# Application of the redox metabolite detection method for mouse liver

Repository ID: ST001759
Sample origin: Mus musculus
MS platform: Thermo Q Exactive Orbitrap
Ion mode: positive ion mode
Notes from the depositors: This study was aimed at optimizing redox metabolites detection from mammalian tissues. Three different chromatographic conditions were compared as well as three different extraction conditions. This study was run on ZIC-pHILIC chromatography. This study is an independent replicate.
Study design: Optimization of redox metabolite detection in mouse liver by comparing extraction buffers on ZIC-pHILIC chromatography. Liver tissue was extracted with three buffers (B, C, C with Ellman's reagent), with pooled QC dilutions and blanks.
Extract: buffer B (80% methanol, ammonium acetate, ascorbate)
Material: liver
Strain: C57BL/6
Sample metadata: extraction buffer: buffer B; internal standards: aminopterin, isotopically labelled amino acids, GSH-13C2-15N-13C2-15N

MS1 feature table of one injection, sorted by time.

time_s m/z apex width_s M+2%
657 128.071 4.2e4 13 -
657 97.028 4.1e4 9 -
657 266.069 3.9e4 9 -
657 488.301 3.9e4 20 -
657 167.107 3.6e4 42 -
657 166.107 3.5e4 20 -
657 361.366 3.4e4 18 -
657 421.321 3.2e4 35 -
657 262.050 3.0e4 26 -
657 170.118 2.7e4 9 -
657 220.133 2.5e4 9 -
659 611.026 2.5e5 13 -
659 426.991 1.6e5 15 -
659 654.061 9.5e4 15 -
659 291.155 8.5e4 18 -
659 567.062 7.5e4 13 -
659 234.097 6.1e4 7 -
659 181.008 6.0e4 28 -
659 570.999 5.5e4 18 -
659 252.108 4.7e4 13 -
659 304.299 4.6e4 28 -
659 627.948 3.7e4 9 -
659 327.253 3.5e4 33 -
659 570.457 3.4e4 28 -
659 468.389 3.2e4 18 -
659 169.134 3.1e4 42 -
659 177.958 2.9e4 15 -
661 253.118 1.6e5 15 -
661 191.066 1.1e5 13 -
661 116.053 4.6e4 134 -
661 605.013 4.0e4 13 -
661 304.161 3.8e4 20 -
661 229.235 3.6e4 15 -
661 633.007 3.6e4 11 -
661 260.011 2.9e4 13 -
661 702.984 2.8e4 9 -
661 82.014 2.5e4 13 -
664 150.027 3.2e4 26 -
664 319.113 3.0e4 15 -
664 148.025 3.0e4 26 -
664 186.149 3.0e4 50 -
664 185.117 2.7e4 9 -
664 166.086 2.6e4 15 -
664 72.081 2.6e4 13 -
666 319.150 1.8e5 15 -
666 162.112 1.2e5 18 -
666 276.119 9.1e4 15 -
666 132.077 7.0e4 13 -
666 305.145 6.9e4 13 -
666 179.064 3.6e4 9 -
666 353.135 2.9e4 11 -
666 358.980 2.7e4 11 -
666 287.221 2.7e4 13 -
666 146.081 2.7e4 15 -
666 185.092 2.3e4 11 -
668 408.029 1.5e5 15 -
668 506.007 9.9e4 13 -
668 442.042 8.0e4 15 -
668 402.021 5.7e4 15 -
668 102.091 4.0e4 61 -
668 464.024 3.1e4 9 -
668 465.020 3.1e4 9 -
668 297.058 2.5e4 11 -
668 449.366 2.4e4 13 -
670 727.123 1.4e5 11 -
670 766.064 9.3e4 20 -
670 443.038 6.8e4 13 -
670 403.305 5.5e4 48 -
670 749.104 5.5e4 9 -
670 347.167 4.7e4 11 -
670 538.083 4.1e4 9 -
670 226.159 3.1e4 35 -
670 84.044 2.8e4 9 -
670 226.097 2.8e4 20 -
670 107.070 2.8e4 11 -
670 155.118 2.7e4 9 -
670 290.146 2.6e4 9 -
670 527.988 2.6e4 9 -
672 372.545 1.9e5 15 -
672 646.077 1.8e5 11 -
672 624.094 1.2e5 13 -
672 668.059 6.1e4 11 -
672 375.114 3.9e4 11 -
672 178.036 3.6e4 79 -
672 153.091 3.3e4 24 -
672 123.117 3.2e4 24 -
672 622.034 3.1e4 9 -
672 177.091 3.0e4 13 -
674 104.103 1.3e5 9 -
674 104.102 8.1e4 13 -
674 145.050 3.8e4 28 -
674 148.060 3.7e4 20 -
674 115.112 3.5e4 18 -
674 82.675 3.2e4 9 -
674 372.066 3.0e4 22 -
674 369.428 2.5e4 24 -
674 198.113 2.5e4 11 -
677 543.049 2.9e5 11 -
677 98.984 2.0e5 18 -
677 306.094 1.9e5 13 -
677 298.992 1.7e5 13 -
677 333.058 1.3e5 15 -
677 360.996 1.1e5 13 -
677 260.053 6.3e4 13 -
677 271.105 5.8e4 13 -
677 140.995 4.1e4 20 -
677 503.056 4.1e4 9 -
677 339.014 4.0e4 13 -
677 82.014 3.5e4 15 -
677 233.174 3.3e4 138 -
677 183.102 3.0e4 11 -
677 339.058 2.7e4 11 -
679 295.150 1.7e5 15 -
679 449.077 1.4e5 13 -
679 565.031 1.4e5 11 -
679 402.977 1.2e5 20 -
679 340.010 1.0e5 15 -
679 205.118 9.4e4 13 -
679 309.165 8.2e4 13 -
679 424.960 7.8e4 15 -
679 277.103 7.3e4 11 -
679 431.102 7.3e4 11 -
679 319.161 6.9e4 13 -
679 205.155 6.3e4 20 -
679 109.028 5.5e4 18 -
679 227.115 5.3e4 15 -
679 90.091 5.0e4 61 -
679 291.082 4.9e4 9 -
679 418.942 4.9e4 15 -
679 130.086 4.9e4 121 -
679 320.974 4.3e4 15 -
679 587.013 4.0e4 11 -
679 265.179 3.9e4 39 -
679 351.068 3.9e4 15 -
679 253.180 3.6e4 15 -
679 402.965 3.3e4 9 -
679 197.154 3.2e4 15 -
679 320.965 3.2e4 11 -
679 324.033 3.1e4 11 -
679 280.105 2.8e4 33 -
679 187.000 2.7e4 13 -
679 117.102 2.7e4 24 -
679 125.096 2.6e4 15 -
679 361.992 2.5e4 9 -
681 655.169 2.1e5 15 -
681 746.097 1.7e5 16 -
681 561.082 9.4e4 33 -
681 326.982 7.8e4 15 -
681 104.135 5.7e4 20 -
681 313.064 4.8e4 9 -
681 209.154 4.2e4 134 -
681 415.211 4.0e4 46 -
681 144.138 3.3e4 11 -
681 437.345 3.3e4 18 -
681 150.027 3.2e4 15 -
681 260.197 3.2e4 15 -
681 144.102 2.9e4 11 -
681 842.087 2.8e4 15 -
681 168.138 2.8e4 9 -
681 115.075 2.4e4 20 -
683 256.263 3.3e4 39 -
683 186.185 2.7e4 18 -
683 96.044 2.4e4 9 -
685 582.061 1.2e5 33 -
685 233.124 6.1e4 13 -
685 677.151 5.0e4 15 -
685 263.087 4.1e4 11 -
685 127.075 3.4e4 18 -
685 190.050 3.2e4 74 -
685 138.091 3.1e4 68 -
685 220.182 2.9e4 22 -
685 312.167 2.8e4 13 -
685 107.070 2.8e4 20 -
688 537.099 1.2e5 11 -
688 270.064 7.2e4 15 -
688 667.082 6.8e4 15 -
688 182.084 5.9e4 31 -
688 162.113 5.5e4 9 -
688 104.079 5.4e4 11 -
688 604.043 4.3e4 15 -
688 684.254 4.2e4 20 -
688 200.165 4.0e4 35 -
688 101.060 3.3e4 53 -
688 450.018 3.3e4 22 -
688 537.600 3.2e4 11 -
688 177.958 2.9e4 20 -
688 157.080 2.6e4 11 -
688 445.120 2.6e4 9 -
688 220.133 2.5e4 15 -
690 311.102 1.5e5 15 -
690 104.111 1.0e5 28 -
690 689.210 7.0e4 22 -
690 104.112 5.4e4 9 -
690 129.139 4.6e4 20 -
690 243.074 4.1e4 18 -
690 148.025 2.9e4 18 -
690 332.999 2.6e4 15 -
690 261.121 2.5e4 11 -
692 164.930 2.4e5 24 -
692 192.050 1.2e5 13 -
692 262.907 7.9e4 24 -
692 144.927 6.3e4 22 -
692 238.898 4.4e4 18 -
692 333.084 3.6e4 9 -
692 72.081 3.2e4 26 -
692 297.916 2.8e4 18 -
692 226.097 2.5e4 15 -
692 197.154 2.4e4 9 -
692 340.081 2.4e4 11 -
692 154.086 2.4e4 20 -
692 222.921 2.3e4 9 -
694 217.950 1.1e5 24 -
694 220.925 7.6e4 20 -
694 239.932 6.0e4 24 -
694 162.929 5.0e4 24 -
694 96.957 4.9e4 24 -
694 198.906 3.9e4 20 -
694 208.191 3.5e4 9 -
694 284.889 3.4e4 13 -
694 465.377 3.3e4 33 -
694 201.973 3.3e4 11 -
694 183.102 3.1e4 11 -
694 137.984 2.9e4 20 -
694 122.006 2.8e4 13 -
694 125.096 2.6e4 18 -
694 300.891 2.4e4 11 -
696 202.922 9.2e4 20 -
696 186.912 5.9e4 20 -
696 128.071 3.5e4 79 -
696 180.904 3.4e4 15 -
696 252.123 2.7e4 22 -
699 136.950 6.1e4 22 -
699 173.165 3.4e4 37 -
699 168.946 3.3e4 15 -
699 322.295 3.1e4 31 -
699 234.918 2.6e4 11 -
699 176.924 2.6e4 9 -
699 220.182 2.6e4 9 -
699 125.038 2.6e4 18 -
701 262.139 6.2e4 20 -
701 184.181 3.6e4 20 -
701 186.185 3.6e4 15 -
701 157.134 2.9e4 20 -
703 323.145 1.6e5 11 -
703 204.123 1.1e5 9 -
703 122.071 1.1e5 42 -
703 679.105 9.5e4 24 -
703 290.145 9.3e4 11 -
703 330.072 7.7e4 18 -
703 240.096 4.3e4 46 -
703 144.138 4.3e4 11 -
703 535.265 3.5e4 22 -
703 304.161 3.5e4 11 -
703 229.235 3.2e4 33 -
703 158.118 3.1e4 22 -
703 185.117 2.8e4 15 -
703 252.159 2.6e4 28 -
705 175.144 2.2e5 18 -
705 234.077 1.5e5 61 -
705 375.053 1.4e5 13 -
705 673.090 8.3e4 20 -
705 221.149 7.2e4 15 -
705 370.097 6.7e4 20 -
705 277.102 5.5e4 9 -
705 276.155 4.8e4 11 -
705 664.462 4.5e4 35 -
705 102.055 4.5e4 48 -
705 174.992 4.0e4 46 -
705 435.300 3.7e4 26 -
705 144.048 3.7e4 39 -
705 280.162 3.6e4 22 -
705 353.071 3.5e4 11 -
705 357.283 3.3e4 68 -
705 570.457 3.2e4 9 -
705 214.180 3.1e4 55 -
705 512.415 2.8e4 9 -
705 437.345 2.8e4 13 -
705 590.089 2.7e4 11 -
705 332.999 2.6e4 31 -
707 70.571 9.7e4 15 -
707 263.087 7.5e4 13 -
707 70.569 6.7e4 15 -
707 167.107 4.1e4 85 -
707 632.132 3.3e4 11 -
707 177.039 3.3e4 13 -
707 468.389 2.5e4 15 -
710 669.078 2.2e5 18 52
710 484.117 1.9e5 13 -
710 749.074 1.4e5 15 -
710 308.081 1.4e5 15 -
710 326.056 7.9e4 15 -
710 484.277 7.5e4 18 -
710 249.071 6.4e4 13 -
710 231.043 5.8e4 13 -
710 643.122 5.3e4 9 -
710 659.121 4.5e4 13 -
710 526.431 4.1e4 44 -
710 771.058 4.0e4 18 -
710 151.112 3.9e4 182 -
710 654.113 3.9e4 13 -
710 155.118 3.4e4 22 -
710 619.165 3.3e4 11 -
710 150.027 3.1e4 55 -
712 733.108 2.1e5 15 -
712 755.089 1.7e5 15 -
712 652.111 7.5e4 18 -
712 206.067 4.1e4 24 -
712 684.201 4.1e4 92 -
712 262.050 3.8e4 11 -
712 251.070 3.3e4 22 -
712 306.075 3.1e4 9 -
712 251.047 2.7e4 53 -
714 556.137 2.3e5 13 -
714 259.021 7.5e4 22 -
714 138.055 4.2e4 33 -
714 208.191 3.3e4 61 -
714 84.044 3.3e4 24 -
714 573.491 3.3e4 13 -
714 252.123 2.7e4 18 -
716 260.001 5.8e4 20 -
716 262.888 5.2e4 9 -
716 758.218 5.0e4 18 -
716 578.120 4.6e4 11 -
716 218.975 4.3e4 18 -
716 115.112 3.2e4 37 -
718 164.921 1.4e5 13 -
718 142.939 1.4e5 22 -
718 240.956 4.4e4 15 -
718 299.013 4.0e4 26 -
720 342.139 2.6e5 9 -
720 444.031 2.5e5 31 -
720 466.013 7.7e4 20 -
720 250.051 7.7e4 35 -
720 309.165 5.5e4 33 -
720 137.046 3.7e4 22 -
720 173.165 3.3e4 48 -
720 340.267 3.2e4 33 -
720 204.913 2.7e4 11 -
720 256.263 2.6e4 9 -
720 152.057 2.3e4 26 -
723 169.134 3.7e4 68 -
723 424.363 3.7e4 18 -
723 487.995 3.6e4 11 -
725 327.078 3.7e4 64 -
725 154.086 2.4e4 26 -
727 415.042 5.3e4 18 -
727 301.152 4.2e4 20 -
727 265.180 3.8e4 57 -
727 173.103 3.7e4 20 -
727 708.487 3.2e4 11 -
727 166.086 3.0e4 33 -
727 107.070 3.0e4 15 -
727 115.075 2.7e4 11 -
727 177.091 2.7e4 18 -
727 158.118 2.7e4 22 -
729 297.057 3.2e4 13 -
729 102.091 2.8e4 35 -
729 163.079 2.5e4 13 -
729 116.002 2.5e4 11 -
729 305.268 2.3e4 11 -
731 164.930 1.9e5 116 -
731 217.950 8.5e4 101 -
731 570.457 3.2e4 39 -
731 125.038 3.1e4 50 -
731 437.345 2.8e4 26 -
734 319.150 2.2e5 9 -
734 606.085 1.3e5 15 -
734 164.067 1.0e5 459 -
734 364.121 7.9e4 13 -
734 465.377 4.3e4 64 -
734 435.300 3.9e4 42 -
734 664.462 3.9e4 24 -
734 650.047 3.7e4 11 -
734 200.165 3.7e4 88 -
734 394.352 3.5e4 22 -
734 444.332 3.5e4 37 -
734 82.014 3.5e4 79 -
734 188.176 3.4e4 22 -
734 252.159 3.4e4 74 -
734 493.350 3.3e4 39 -
734 145.170 3.2e4 26 -
734 117.102 3.2e4 35 -
734 468.389 3.2e4 11 -
734 132.077 3.1e4 9 -
734 180.044 3.1e4 77 -
734 202.069 3.1e4 24 -
734 372.066 3.0e4 22 -
734 72.081 3.0e4 37 -
734 179.064 2.9e4 39 -
734 222.113 2.9e4 28 -
734 640.044 2.8e4 9 -
734 238.180 2.7e4 26 -
734 557.246 2.6e4 18 -
734 142.086 2.5e4 9 -
734 332.005 2.5e4 13 -
734 185.092 2.5e4 11 -
734 278.269 2.4e4 15 -
734 139.075 2.4e4 26 -
736 464.081 1.2e5 15 -
736 375.223 6.5e4 13 -
